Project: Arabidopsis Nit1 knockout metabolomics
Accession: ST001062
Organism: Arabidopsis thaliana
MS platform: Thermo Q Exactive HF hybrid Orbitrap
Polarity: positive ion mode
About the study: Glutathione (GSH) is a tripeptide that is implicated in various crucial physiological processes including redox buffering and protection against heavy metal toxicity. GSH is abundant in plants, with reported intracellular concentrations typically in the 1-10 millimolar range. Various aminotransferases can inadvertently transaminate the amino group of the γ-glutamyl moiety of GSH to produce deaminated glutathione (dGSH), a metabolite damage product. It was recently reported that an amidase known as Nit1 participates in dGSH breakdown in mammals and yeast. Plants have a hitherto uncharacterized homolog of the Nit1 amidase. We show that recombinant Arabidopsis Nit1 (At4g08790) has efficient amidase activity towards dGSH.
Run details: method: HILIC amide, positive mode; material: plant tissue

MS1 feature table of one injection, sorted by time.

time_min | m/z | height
9.40 | 158.092 | 6.9e6
9.40 | 523.343 | 6.0e6
9.40 | 157.108 | 1.7e6
9.40 | 60.056 | 1.2e6
9.40 | 87.306 | 1.1e6
9.41 | 70.065 | 3.7e6
9.41 | 177.984 | 2.7e6
9.41 | 172.323 | 2.7e6
9.41 | 284.080 | 1.4e6
9.42 | 304.223 | 2.4e6
9.43 | 191.066 | 1.1e6
9.44 | 278.064 | 2.0e6
9.44 | 207.005 | 1.8e6
9.44 | 261.038 | 1.2e6
9.45 | 243.027 | 4.4e6
9.45 | 175.077 | 3.3e6
9.45 | 205.130 | 2.4e6
9.46 | 85.028 | 4.6e6
9.46 | 97.029 | 4.1e6
9.46 | 343.124 | 3.9e6
9.46 | 351.213 | 3.8e6
9.46 | 350.229 | 2.5e6
9.46 | 163.060 | 2.2e6
9.46 | 175.163 | 1.9e6
9.46 | 679.289 | 1.7e6
9.46 | 112.087 | 1.6e6
9.46 | 505.177 | 1.4e6
9.46 | 177.986 | 1.4e6
9.46 | 172.320 | 1.3e6
9.46 | 191.139 | 1.3e6
9.46 | 218.150 | 1.2e6
9.47 | 100.076 | 7.0e6
9.47 | 325.113 | 4.7e6
9.47 | 127.039 | 3.3e6
9.47 | 145.050 | 2.8e6
9.47 | 527.159 | 1.1e6
9.47 | 130.086 | 5.5e6
9.47 | 72.081 | 3.9e6
9.47 | 307.161 | 1.8e6
9.47 | 244.093 | 1.7e6
9.47 | 161.128 | 1.6e6
9.48 | 221.150 | 3.0e6
9.48 | 275.053 | 2.1e6
9.48 | 246.182 | 1.8e6
9.49 | 276.119 | 2.6e6
9.49 | 651.283 | 1.4e6
9.49 | 786.165 | 2.0e6
9.49 | 148.110 | 1.5e6
9.50 | 779.936 | 3.2e6
9.50 | 129.102 | 2.8e6
9.50 | 779.769 | 2.0e6
9.50 | 284.080 | 1.8e6
9.50 | 289.151 | 1.3e6
9.51 | 304.223 | 5.8e6
9.51 | 780.271 | 1.9e6
9.51 | 175.144 | 1.2e6
9.51 | 84.081 | 7.7e6
9.52 | 146.165 | 4.0e6
9.53 | 411.272 | 8.7e6
9.54 | 100.076 | 7.3e6
9.54 | 318.203 | 1.9e6
9.54 | 293.234 | 1.1e6
9.54 | 203.103 | 8.5e6
9.54 | 393.235 | 5.7e6
9.56 | 100.076 | 6.9e6
9.56 | 260.053 | 5.1e6
9.57 | 130.050 | 5.6e6
9.57 | 273.120 | 4.0e6
9.57 | 98.984 | 3.1e6
9.57 | 278.064 | 2.1e6
9.57 | 296.098 | 1.1e6
9.57 | 187.000 | 6.1e6
9.57 | 262.104 | 2.9e6
9.58 | 318.130 | 9.8e6
9.59 | 117.074 | 4.9e6
9.59 | 247.140 | 2.8e6
9.59 | 140.995 | 1.3e6
9.59 | 88.076 | 6.8e6
9.59 | 237.016 | 2.4e6
9.59 | 273.037 | 1.8e6
9.59 | 264.192 | 1.5e6
9.59 | 375.198 | 1.4e6
9.59 | 216.207 | 1.3e6
9.60 | 134.101 | 8.4e6
9.60 | 70.065 | 5.5e6
9.60 | 146.165 | 3.3e6
9.60 | 219.006 | 2.0e6
9.61 | 355.155 | 8.2e6
9.61 | 424.102 | 4.8e6
9.61 | 275.124 | 1.8e6
9.61 | 73.294 | 1.3e6
9.61 | 221.077 | 1.1e6
9.61 | 102.055 | 8.6e6
9.61 | 98.060 | 1.8e6
9.61 | 219.134 | 1.7e6
9.61 | 358.162 | 1.4e6
9.61 | 264.108 | 1.1e6
9.61 | 218.150 | 1.1e6
9.62 | 304.223 | 5.1e6
9.62 | 119.082 | 2.2e6
